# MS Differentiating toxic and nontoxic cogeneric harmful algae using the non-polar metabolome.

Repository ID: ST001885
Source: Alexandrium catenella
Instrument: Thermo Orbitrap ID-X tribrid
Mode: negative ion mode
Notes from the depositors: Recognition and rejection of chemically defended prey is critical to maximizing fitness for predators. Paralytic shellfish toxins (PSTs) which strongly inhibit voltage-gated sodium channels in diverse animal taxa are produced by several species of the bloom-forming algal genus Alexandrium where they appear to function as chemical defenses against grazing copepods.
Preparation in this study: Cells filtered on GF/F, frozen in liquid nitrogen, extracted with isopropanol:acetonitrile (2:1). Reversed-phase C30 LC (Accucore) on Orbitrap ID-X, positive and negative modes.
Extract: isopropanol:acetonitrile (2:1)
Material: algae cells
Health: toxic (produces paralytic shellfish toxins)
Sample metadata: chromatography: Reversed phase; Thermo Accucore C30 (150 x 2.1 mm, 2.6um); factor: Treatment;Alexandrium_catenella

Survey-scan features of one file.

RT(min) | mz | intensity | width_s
4.51 | 991.634 | 3.0e5 | 4
4.51 | 523.359 | 2.4e5 | 4
4.51 | 1080.634 | 2.2e5 | 4
4.51 | 963.603 | 1.9e5 | 4
4.51 | 917.619 | 1.8e5 | 4
4.51 | 479.352 | 1.6e5 | 3
4.51 | 674.464 | 1.6e5 | 2
4.51 | 666.404 | 1.6e5 | 3
4.51 | 965.618 | 1.5e5 | 4
4.51 | 1001.550 | 1.4e5 | 3
4.51 | 549.359 | 1.4e5 | 4
4.51 | 963.586 | 1.2e5 | 4
4.51 | 522.363 | 1.1e5 | 4
4.51 | 937.587 | 1.0e5 | 3
4.51 | 1077.671 | 1.0e5 | 7
4.51 | 621.429 | 9.0e4 | 3
4.51 | 799.530 | 8.4e4 | 3
4.52 | 1155.987 | 3.3e5 | 3
4.52 | 771.451 | 3.1e5 | 3
4.52 | 159.975 | 2.1e5 | 4
4.52 | 1027.566 | 2.0e5 | 4
4.52 | 505.351 | 1.6e5 | 3
4.52 | 1043.561 | 1.2e5 | 3
4.52 | 737.498 | 1.1e5 | 5
4.52 | 1395.000 | 1.1e5 | 3
4.52 | 843.561 | 1.1e5 | 5
4.52 | 731.558 | 9.7e4 | 5
4.52 | 679.433 | 8.8e4 | 2
4.52 | 561.036 | 8.8e4 | 49
4.52 | 963.549 | 8.2e4 | 4
4.52 | 1393.997 | 7.5e4 | 2
4.53 | 739.516 | 2.8e5 | 3
4.53 | 173.436 | 1.5e5 | 5
4.53 | 590.446 | 1.5e5 | 3
4.53 | 991.580 | 1.2e5 | 4
4.53 | 587.013 | 9.3e4 | 11
4.53 | 933.611 | 8.5e4 | 8
4.53 | 1603.173 | 8.2e4 | 6
4.53 | 312.992 | 7.9e4 | 68
4.53 | 934.542 | 7.8e4 | 4
4.53 | 845.598 | 7.5e4 | 9
4.53 | 247.000 | 7.3e4 | 4
4.54 | 631.458 | 2.1e5 | 3
4.54 | 1269.950 | 1.8e5 | 4
4.54 | 1485.103 | 1.5e5 | 3
4.54 | 419.032 | 1.3e5 | 8
4.54 | 840.582 | 1.2e5 | 6
4.54 | 862.597 | 1.2e5 | 6
4.54 | 579.482 | 1.0e5 | 3
4.54 | 1700.254 | 9.1e4 | 2
4.54 | 998.522 | 8.7e4 | 5
4.54 | 1104.794 | 8.0e4 | 4
4.54 | 335.013 | 7.2e4 | 48
4.54 | 1178.955 | 3.5e5 | 5
4.54 | 293.176 | 3.2e5 | 8
4.54 | 845.546 | 2.7e5 | 6
4.54 | 795.563 | 9.6e4 | 5
4.54 | 959.626 | 8.3e4 | 11
4.55 | 875.553 | 3.0e5 | 4
4.55 | 1297.943 | 2.2e5 | 5
4.55 | 521.470 | 1.9e5 | 6
4.55 | 674.468 | 1.3e5 | 4
4.55 | 1008.601 | 1.2e5 | 4
4.55 | 977.637 | 8.2e4 | 16
4.55 | 1296.945 | 8.0e4 | 4
4.55 | 547.059 | 7.2e4 | 13
4.56 | 815.514 | 1.6e5 | 4
4.56 | 1271.927 | 8.2e4 | 3
4.56 | 383.014 | 7.7e4 | 42
4.57 | 761.494 | 2.4e5 | 7
4.57 | 781.519 | 1.9e5 | 4
4.57 | 769.468 | 1.7e5 | 9
4.57 | 868.577 | 9.9e4 | 3
4.57 | 703.503 | 7.6e4 | 6
4.58 | 1601.166 | 1.3e5 | 7
4.58 | 1295.024 | 1.3e5 | 3
4.59 | 966.495 | 1.7e5 | 2
4.59 | 965.492 | 1.7e5 | 4
4.59 | 690.492 | 1.7e5 | 5
4.60 | 1502.086 | 2.3e5 | 4
4.60 | 790.560 | 9.9e4 | 6
4.61 | 887.520 | 4.0e5 | 5
4.61 | 790.532 | 1.8e5 | 5
4.61 | 909.517 | 1.7e5 | 5
4.61 | 683.477 | 1.6e5 | 5
4.61 | 710.496 | 9.4e4 | 4
4.62 | 807.483 | 3.8e5 | 5
4.62 | 592.494 | 2.1e5 | 5
4.62 | 612.476 | 1.6e5 | 4
4.62 | 736.483 | 1.4e5 | 4
4.62 | 1839.189 | 1.2e5 | 4
4.62 | 576.499 | 1.1e5 | 4
4.62 | 698.490 | 7.9e4 | 3
4.62 | 647.014 | 7.2e4 | 6
4.62 | 356.998 | 7.2e4 | 27
4.63 | 826.569 | 2.5e5 | 5
4.63 | 727.496 | 1.2e5 | 4
4.63 | 830.563 | 9.6e4 | 6
4.63 | 789.529 | 8.8e4 | 4
4.64 | 1132.627 | 3.0e5 | 5
4.64 | 319.001 | 7.0e4 | 11
4.65 | 798.610 | 2.4e5 | 5
4.65 | 605.494 | 1.1e5 | 3
4.65 | 1200.615 | 9.5e4 | 5
4.65 | 892.541 | 7.7e4 | 4
4.65 | 351.008 | 7.1e4 | 12
4.66 | 578.479 | 1.9e5 | 6
4.66 | 867.545 | 1.3e5 | 4
4.66 | 901.566 | 1.1e5 | 3
4.66 | 969.524 | 8.2e4 | 12
4.66 | 849.574 | 1.9e5 | 4
4.66 | 803.527 | 1.0e5 | 3
4.67 | 852.584 | 1.3e5 | 6
4.67 | 1714.169 | 9.6e4 | 3
4.67 | 977.652 | 7.3e4 | 4
4.68 | 761.507 | 1.9e5 | 5
4.68 | 788.495 | 1.1e5 | 6
4.68 | 597.017 | 7.9e4 | 12
4.69 | 748.446 | 1.3e5 | 5
4.69 | 1094.650 | 9.8e4 | 6
4.69 | 738.418 | 7.9e4 | 4
4.69 | 778.478 | 7.0e4 | 5
4.70 | 1242.016 | 4.3e5 | 4
4.70 | 1347.055 | 2.2e5 | 4
4.70 | 1074.621 | 1.9e5 | 8
4.70 | 1817.549 | 1.4e5 | 4
4.70 | 635.500 | 1.2e5 | 7
4.70 | 749.518 | 1.0e5 | 6
4.70 | 383.014 | 8.4e4 | 4
4.70 | 351.008 | 8.1e4 | 5
4.70 | 401.005 | 8.1e4 | 9
4.70 | 1170.002 | 8.1e4 | 3
4.70 | 280.983 | 8.0e4 | 35
4.70 | 262.995 | 7.9e4 | 5
4.70 | 742.530 | 7.4e4 | 3
4.70 | 315.007 | 7.1e4 | 97
4.70 | 797.543 | 7.0e4 | 3
4.71 | 760.504 | 4.0e5 | 4
4.71 | 703.527 | 2.6e5 | 5
4.71 | 1656.163 | 1.8e5 | 4
4.71 | 798.512 | 1.5e5 | 6
4.71 | 656.506 | 1.4e5 | 6
4.71 | 580.494 | 1.2e5 | 7
4.71 | 702.512 | 1.0e5 | 4
4.71 | 630.507 | 9.9e4 | 6
4.71 | 565.011 | 9.3e4 | 35
4.71 | 247.000 | 8.7e4 | 43
4.71 | 720.451 | 7.9e4 | 4
4.71 | 220.984 | 7.6e4 | 41
4.71 | 1184.019 | 7.5e4 | 3
4.71 | 497.433 | 7.2e4 | 3
4.72 | 673.521 | 2.1e5 | 4
4.72 | 896.699 | 1.5e5 | 4
4.72 | 173.436 | 1.5e5 | 9
4.72 | 1171.006 | 1.4e5 | 3
4.72 | 1320.031 | 1.2e5 | 4
4.72 | 1206.039 | 1.0e5 | 3
4.72 | 731.522 | 9.4e4 | 5
4.72 | 319.002 | 8.9e4 | 7
4.72 | 579.027 | 8.7e4 | 69
4.72 | 651.026 | 7.9e4 | 28
4.72 | 844.533 | 7.8e4 | 5
4.73 | 784.496 | 2.2e5 | 6
4.73 | 1213.028 | 1.4e5 | 5
4.73 | 937.611 | 1.4e5 | 5
4.73 | 628.512 | 1.2e5 | 4
4.73 | 811.519 | 9.2e4 | 5
4.73 | 951.513 | 8.6e4 | 4
4.73 | 254.987 | 7.5e4 | 41
4.74 | 600.453 | 3.8e5 | 6
4.74 | 1097.880 | 2.2e5 | 3
4.74 | 748.514 | 1.4e5 | 7
4.74 | 780.521 | 1.3e5 | 6
4.74 | 1100.992 | 1.2e5 | 4
4.74 | 1168.953 | 8.0e4 | 4
4.74 | 1373.071 | 7.5e4 | 4
4.75 | 669.436 | 2.6e5 | 4
4.75 | 569.022 | 9.2e4 | 43
4.75 | 333.018 | 7.8e4 | 9
4.75 | 742.505 | 7.5e4 | 6
4.76 | 878.567 | 1.5e5 | 4
4.76 | 368.998 | 8.2e4 | 3
4.76 | 397.010 | 7.8e4 | 49
4.76 | 615.008 | 7.0e4 | 24
4.77 | 609.451 | 1.2e5 | 4
4.77 | 369.035 | 1.0e5 | 15
4.77 | 745.647 | 1.0e5 | 4
4.77 | 242.987 | 9.5e4 | 41
4.77 | 213.015 | 8.5e4 | 12
4.78 | 514.460 | 4.2e5 | 5
4.78 | 1007.612 | 3.9e5 | 6
4.78 | 259.002 | 1.8e5 | 40
4.78 | 942.911 | 9.3e4 | 3
4.78 | 939.911 | 3.6e5 | 4
4.78 | 800.561 | 3.3e5 | 5
4.78 | 924.657 | 1.7e5 | 6
4.78 | 1402.410 | 1.2e5 | 3
4.78 | 867.545 | 1.1e5 | 5
4.78 | 1031.614 | 9.0e4 | 3
4.78 | 351.008 | 8.7e4 | 8
4.78 | 300.102 | 7.0e4 | 9
4.78 | 697.048 | 7.0e4 | 24
4.79 | 963.626 | 4.2e5 | 5
4.79 | 677.480 | 3.5e5 | 3
4.79 | 815.604 | 2.0e5 | 5
4.79 | 753.512 | 1.7e5 | 3
4.79 | 204.989 | 1.3e5 | 30
4.79 | 335.013 | 8.0e4 | 17
4.79 | 676.484 | 7.8e4 | 3
4.79 | 555.007 | 7.0e4 | 32
4.79 | 745.468 | 7.0e4 | 4
4.80 | 1078.682 | 1.8e5 | 5
4.80 | 835.538 | 1.5e5 | 4
4.80 | 1124.661 | 1.2e5 | 5
4.80 | 627.465 | 1.2e5 | 3
4.80 | 417.017 | 7.9e4 | 88
4.81 | 975.955 | 3.1e5 | 3
4.81 | 917.544 | 1.9e5 | 4
4.81 | 856.579 | 1.2e5 | 4
4.81 | 855.537 | 9.7e4 | 4
4.81 | 1205.776 | 8.3e4 | 4
4.82 | 437.023 | 1.4e5 | 52
4.82 | 387.026 | 1.4e5 | 33
4.82 | 226.995 | 1.2e5 | 33
4.83 | 637.461 | 4.0e5 | 6
4.83 | 703.496 | 2.7e5 | 6
4.83 | 704.508 | 2.2e5 | 4
4.83 | 821.546 | 2.2e5 | 6
4.83 | 904.583 | 2.2e5 | 4
4.83 | 591.471 | 1.8e5 | 5
4.83 | 1067.647 | 1.0e5 | 4
4.83 | 408.991 | 8.0e4 | 37
4.83 | 368.999 | 7.8e4 | 7
4.83 | 615.044 | 7.5e4 | 42
4.84 | 750.498 | 1.2e5 | 4
4.84 | 540.476 | 9.0e4 | 4
4.85 | 513.457 | 3.3e5 | 4
4.85 | 626.492 | 1.6e5 | 4
4.85 | 355.019 | 1.6e5 | 49
4.85 | 367.264 | 1.5e5 | 2
4.85 | 515.454 | 1.4e5 | 2
4.85 | 158.978 | 9.8e4 | 2
4.85 | 566.478 | 8.4e4 | 4
4.86 | 825.574 | 1.3e5 | 6
4.86 | 533.006 | 7.3e4 | 40
4.87 | 677.515 | 1.1e5 | 6
4.87 | 440.998 | 9.1e4 | 33
4.87 | 902.567 | 8.6e4 | 4
4.87 | 403.001 | 8.2e4 | 72
4.87 | 418.996 | 7.9e4 | 44
4.87 | 950.673 | 7.5e4 | 5
4.87 | 218.989 | 7.2e4 | 13
4.88 | 847.561 | 3.7e5 | 6
4.88 | 704.499 | 9.1e4 | 7
4.88 | 326.988 | 8.6e4 | 57
4.88 | 401.042 | 8.0e4 | 3
4.89 | 212.911 | 1.8e5 | 19
4.89 | 903.582 | 8.7e4 | 4
4.91 | 773.534 | 1.7e5 | 6
4.91 | 848.565 | 1.6e5 | 6
4.91 | 401.005 | 9.7e4 | 17
4.91 | 200.859 | 9.2e4 | 10
4.91 | 383.014 | 8.9e4 | 32
4.91 | 367.019 | 7.0e4 | 39
4.92 | 866.600 | 8.5e4 | 7
4.93 | 1206.862 | 2.8e5 | 4
4.93 | 692.508 | 2.3e5 | 4
4.93 | 593.082 | 1.1e5 | 12
4.93 | 1013.550 | 8.9e4 | 4
4.93 | 319.001 | 7.0e4 | 9
4.94 | 624.520 | 4.1e5 | 4
4.94 | 991.631 | 3.0e5 | 9
4.94 | 987.534 | 2.9e5 | 7
4.94 | 614.492 | 1.6e5 | 4
4.94 | 423.007 | 1.3e5 | 53
4.94 | 967.508 | 1.2e5 | 4
4.94 | 156.981 | 8.8e4 | 11
4.94 | 262.995 | 7.8e4 | 3
4.95 | 810.276 | 3.6e5 | 5
4.95 | 739.516 | 1.0e5 | 4
4.95 | 465.268 | 9.8e4 | 3
4.95 | 738.498 | 9.8e4 | 4
4.95 | 397.889 | 9.4e4 | 26
4.95 | 415.021 | 8.5e4 | 41
4.95 | 1089.668 | 7.8e4 | 5
4.95 | 1017.650 | 7.6e4 | 8
4.96 | 159.975 | 2.6e5 | 6
4.96 | 365.342 | 1.6e5 | 4
4.96 | 652.484 | 9.0e4 | 4
4.96 | 176.998 | 7.7e4 | 41
4.96 | 845.546 | 7.3e4 | 3
4.97 | 881.561 | 4.1e5 | 5
4.97 | 653.480 | 3.8e5 | 6
4.97 | 949.548 | 1.3e5 | 4
4.97 | 721.468 | 1.3e5 | 11
4.97 | 451.039 | 9.5e4 | 32
4.97 | 316.948 | 9.4e4 | 9
4.97 | 170.987 | 7.1e4 | 21
4.98 | 803.545 | 2.4e5 | 4
4.98 | 391.001 | 1.4e5 | 48
4.98 | 433.012 | 1.2e5 | 27
4.98 | 452.923 | 8.8e4 | 12
4.98 | 1566.967 | 8.1e4 | 12
4.98 | 230.986 | 7.2e4 | 80
4.99 | 957.524 | 1.2e5 | 7
4.99 | 927.551 | 1.1e5 | 4
5.00 | 787.549 | 2.0e5 | 5
5.00 | 1132.825 | 9.5e4 | 4
5.00 | 300.992 | 9.2e4 | 51
5.00 | 920.578 | 7.0e4 | 4
5.01 | 637.461 | 2.7e5 | 6
5.01 | 192.989 | 1.3e5 | 34
5.01 | 487.020 | 1.2e5 | 45
5.01 | 591.471 | 1.1e5 | 7
5.01 | 513.457 | 9.8e4 | 7
5.02 | 384.935 | 8.8e4 | 16
5.02 | 351.008 | 8.0e4 | 5
5.03 | 341.004 | 1.7e5 | 36
5.03 | 515.016 | 9.7e4 | 21
5.03 | 958.527 | 8.3e4 | 7
5.04 | 999.534 | 3.9e5 | 8
5.04 | 775.549 | 1.8e5 | 5
5.04 | 305.023 | 1.0e5 | 36
5.04 | 1151.763 | 8.9e4 | 3
5.04 | 1120.587 | 7.2e4 | 4
5.05 | 695.521 | 1.4e5 | 6
5.05 | 809.499 | 9.7e4 | 5
5.05 | 449.023 | 7.4e4 | 42
5.06 | 919.538 | 1.1e5 | 5
5.06 | 650.536 | 7.9e4 | 4
5.07 | 771.484 | 2.9e5 | 5
5.07 | 851.550 | 2.8e5 | 6
5.07 | 716.524 | 2.4e5 | 4
5.07 | 1045.681 | 1.5e5 | 15
5.07 | 617.482 | 7.5e4 | 4
5.07 | 452.998 | 7.1e4 | 33
5.08 | 702.500 | 1.4e5 | 5
5.08 | 867.545 | 1.1e5 | 6
5.08 | 770.487 | 7.0e4 | 5
5.09 | 299.099 | 3.7e5 | 18
5.09 | 435.007 | 8.2e4 | 19
5.09 | 969.524 | 7.9e4 | 8
5.09 | 401.005 | 7.6e4 | 8
5.09 | 629.024 | 7.4e4 | 39
5.10 | 1005.683 | 2.4e5 | 4
5.10 | 772.487 | 1.3e5 | 5
5.10 | 797.615 | 1.1e5 | 6
5.10 | 368.999 | 9.0e4 | 20
5.10 | 244.986 | 8.4e4 | 52
5.10 | 972.715 | 7.9e4 | 8
5.11 | 971.665 | 2.1e5 | 9
5.11 | 241.011 | 1.0e5 | 25
5.11 | 497.025 | 9.0e4 | 46
5.12 | 345.104 | 2.0e5 | 16
5.12 | 877.566 | 1.7e5 | 5
5.12 | 662.536 | 1.2e5 | 5
5.12 | 358.994 | 1.2e5 | 46
5.12 | 351.008 | 8.5e4 | 22
5.13 | 1173.291 | 2.8e5 | 4
5.13 | 580.494 | 1.6e5 | 6
5.13 | 218.989 | 8.7e4 | 15
5.13 | 776.514 | 7.9e4 | 4
5.13 | 715.039 | 7.1e4 | 37
5.13 | 319.002 | 7.1e4 | 13
5.14 | 729.512 | 2.6e5 | 6
5.14 | 639.484 | 1.2e5 | 6
5.14 | 1035.643 | 1.1e5 | 5
5.14 | 447.027 | 8.9e4 | 14
5.14 | 728.515 | 7.9e4 | 4
5.14 | 799.482 | 7.3e4 | 5
5.15 | 469.030 | 1.2e5 | 34
5.15 | 1046.684 | 1.2e5 | 12
5.15 | 981.524 | 1.1e5 | 5
5.16 | 951.591 | 2.4e5 | 11
5.16 | 797.499 | 1.5e5 | 5
5.16 | 640.552 | 9.3e4 | 4
5.16 | 499.020 | 8.8e4 | 21
5.16 | 353.004 | 8.8e4 | 34
5.16 | 581.022 | 8.4e4 | 15
5.16 | 742.539 | 7.8e4 | 4
5.16 | 533.043 | 7.7e4 | 45
5.16 | 708.539 | 1.2e5 | 4
5.16 | 523.002 | 9.4e4 | 18
5.16 | 481.030 | 7.0e4 | 43
5.16 | 233.005 | 7.0e4 | 30
5.17 | 283.001 | 9.2e4 | 41
5.17 | 341.145 | 9.0e4 | 19
5.17 | 501.000 | 7.9e4 | 35
5.17 | 218.989 | 7.6e4 | 7
5.17 | 186.999 | 7.3e4 | 51
5.17 | 356.998 | 7.1e4 | 4
5.18 | 1012.710 | 3.3e5 | 4
5.18 | 273.017 | 1.1e5 | 32
5.18 | 236.996 | 8.1e4 | 41
5.19 | 323.013 | 1.5e5 | 47
5.19 | 1227.670 | 9.3e4 | 7
5.19 | 194.989 | 9.3e4 | 29
5.20 | 795.563 | 2.1e5 | 5
5.20 | 337.029 | 9.4e4 | 41
5.21 | 695.503 | 1.8e5 | 6
